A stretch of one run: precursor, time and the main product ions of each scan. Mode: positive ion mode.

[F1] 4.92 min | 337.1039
mz,intensity
337.104,100
335.252,15
335.165,11
334.874,11
301.205,13
294.098,14
273.908,12
267.243,22
267.025,14
240.259,20
177.051,14
173.092,14
171.128,12
141.102,12

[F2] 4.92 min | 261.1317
mz,intensity
261.133,100
240.013,6
237.972,5
229.109,5
225.145,8
225.074,6
220.014,8
218.154,6
198.004,4
183.069,9
162.098,7
162.012,9
143.995,6
123.043,9

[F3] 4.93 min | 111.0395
mz,intensity
107.022,54
104.038,45
100.031,42
100.014,54
99.952,34
99.036,41
99.010,8
97.089,39
97.031,72
88.022,51
88.002,48
87.003,100

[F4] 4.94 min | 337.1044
mz,intensity
337.104,100
335.218,18
335.167,22
324.936,13
292.158,12
290.183,13
279.134,12
250.936,16
231.103,16
225.050,16
221.124,16
133.069,14
109.103,12
84.955,14

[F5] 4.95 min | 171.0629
mz,intensity
171.063,100
164.019,34
163.180,32
161.013,27
159.053,40
154.052,20
148.896,36
132.005,36
128.971,27
116.104,34
111.011,24
93.070,33
87.045,35
84.959,20

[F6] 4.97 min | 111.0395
mz,intensity
109.032,9
109.013,27
102.110,6
98.869,52
97.029,73
88.022,100

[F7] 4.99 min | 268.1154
mz,intensity
268.113,82
260.839,93
257.175,60
244.882,68
233.156,57
229.073,58
228.994,75
220.928,67
212.952,87
195.079,100
186.114,86
172.099,75
119.006,94
101.066,64

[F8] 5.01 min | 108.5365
mz,intensity
98.887,62
98.013,75
96.010,29
87.004,100

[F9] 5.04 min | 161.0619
mz,intensity
144.065,19
139.985,74
137.988,77
134.987,62
126.041,62
113.966,69
111.029,74
99.082,100
98.992,71
97.990,53
84.959,90

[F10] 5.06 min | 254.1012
mz,intensity
254.101,76
239.139,21
237.105,24
232.029,25
219.133,21
215.128,27
214.116,23
213.022,22
194.994,19
172.097,100
151.937,21
151.095,23
150.004,33
87.048,22

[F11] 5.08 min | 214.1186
mz,intensity
214.121,81
211.992,48
211.128,47
202.038,53
196.125,45
181.040,63
156.967,49
155.967,56
151.980,41
136.074,61
131.092,69
125.987,100
120.084,51
101.056,51

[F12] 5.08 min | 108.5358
mz,intensity
105.013,82
100.117,40
97.993,85
96.006,18
95.029,95
93.056,100
88.021,50
87.003,97

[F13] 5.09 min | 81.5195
mz,intensity
79.517,100
79.201,23
79.018,51

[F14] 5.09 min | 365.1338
mz,intensity
365.132,100
363.175,39
334.058,49
294.274,38
290.291,38
271.140,35
224.200,32
219.957,34
215.159,32
202.944,34
200.172,41
157.119,34
101.098,35
89.063,49

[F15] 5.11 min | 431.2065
mz,intensity
429.234,30
408.043,33
372.159,29
368.952,37
337.162,27
323.021,45
316.062,34
307.131,35
304.884,28
297.129,55
285.179,34
261.119,30
246.980,27
133.064,100

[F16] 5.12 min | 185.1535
mz,intensity
181.126,62
179.980,52
178.998,51
163.010,51
162.007,62
161.970,72
143.996,100
142.957,64
142.052,51
140.993,48
125.989,51
125.032,62
100.954,48
84.962,59

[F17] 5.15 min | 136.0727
mz,intensity
136.073,100
133.053,14
125.038,17
124.050,17
112.995,19
110.058,22
104.049,21
93.068,5

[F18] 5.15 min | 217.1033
mz,intensity
217.103,100
210.051,12
194.996,15
194.003,7
177.111,16
176.120,15
172.963,9
165.008,12
158.082,14
151.938,9
129.130,4
102.078,16

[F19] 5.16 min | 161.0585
mz,intensity
161.062,100
156.024,35
149.979,50
147.036,41
143.990,25
142.080,56
141.955,36
138.047,72
133.064,79
125.987,65
119.003,49
100.992,39
97.966,49
84.957,16

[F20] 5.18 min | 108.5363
mz,intensity
106.032,22
98.512,100
97.530,22
88.525,32
88.028,32

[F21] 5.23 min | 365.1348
mz,intensity
365.137,100
363.334,47
363.024,30
344.958,45
306.087,37
259.118,29
233.078,36
231.182,38
209.114,42
203.001,33
184.909,28
183.075,29
172.110,34
157.129,30

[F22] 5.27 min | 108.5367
mz,intensity
98.013,61
97.028,47
96.008,37
90.949,37
87.007,100

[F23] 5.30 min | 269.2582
mz,intensity
269.256,100
259.227,17
255.047,64
216.978,67
212.126,52
196.106,52
194.076,53
187.118,44
186.110,100
185.997,55
173.065,45
165.078,56
125.018,44
100.073,22

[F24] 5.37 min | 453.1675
mz,intensity
453.169,100
449.410,16
389.941,18
375.088,14
341.241,22
338.096,14
331.965,15
311.189,21
294.081,17
265.030,15
236.095,15
225.996,15
175.009,23
133.058,18

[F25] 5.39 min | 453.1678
mz,intensity
453.170,100
401.999,25
379.862,38
378.332,26
372.243,23
369.930,23
369.043,24
368.020,35
365.120,26
348.970,28
338.067,30
337.117,30
172.057,33
151.143,27

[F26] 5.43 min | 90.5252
mz,intensity
88.023,79
79.020,100

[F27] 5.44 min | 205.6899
mz,intensity
203.187,67
184.184,58
175.084,42
166.095,66
165.128,54
163.945,100
163.146,59
160.990,54
159.121,60
141.979,76
139.112,63
130.087,72
121.101,54
121.073,57

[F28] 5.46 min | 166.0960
mz,intensity
166.095,100
162.915,48
162.008,46
160.987,45
151.096,46
148.086,55
142.992,59
142.042,70
125.980,53
125.071,69
124.082,45
97.991,58
85.026,48
84.963,62

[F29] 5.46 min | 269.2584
mz,intensity
269.258,100
251.231,26
250.935,26
246.018,28
233.082,24
226.259,24
211.119,30
211.095,32
210.914,29
208.131,27
195.076,24
172.094,25
125.031,24
98.974,24

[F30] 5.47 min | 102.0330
mz,intensity
100.031,31
97.028,61
95.030,28
91.023,42
88.023,100
88.006,28
84.957,33
79.016,84

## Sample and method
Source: Pan troglodytes
Acquired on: maXis
Preparation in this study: Skin swabs extracted; C18 reversed-phase LC-MS/MS, positive mode, maXis qTOF.
Method: C18 reversed-phase, positive mode, maXis
Material: skin swab
Dataset: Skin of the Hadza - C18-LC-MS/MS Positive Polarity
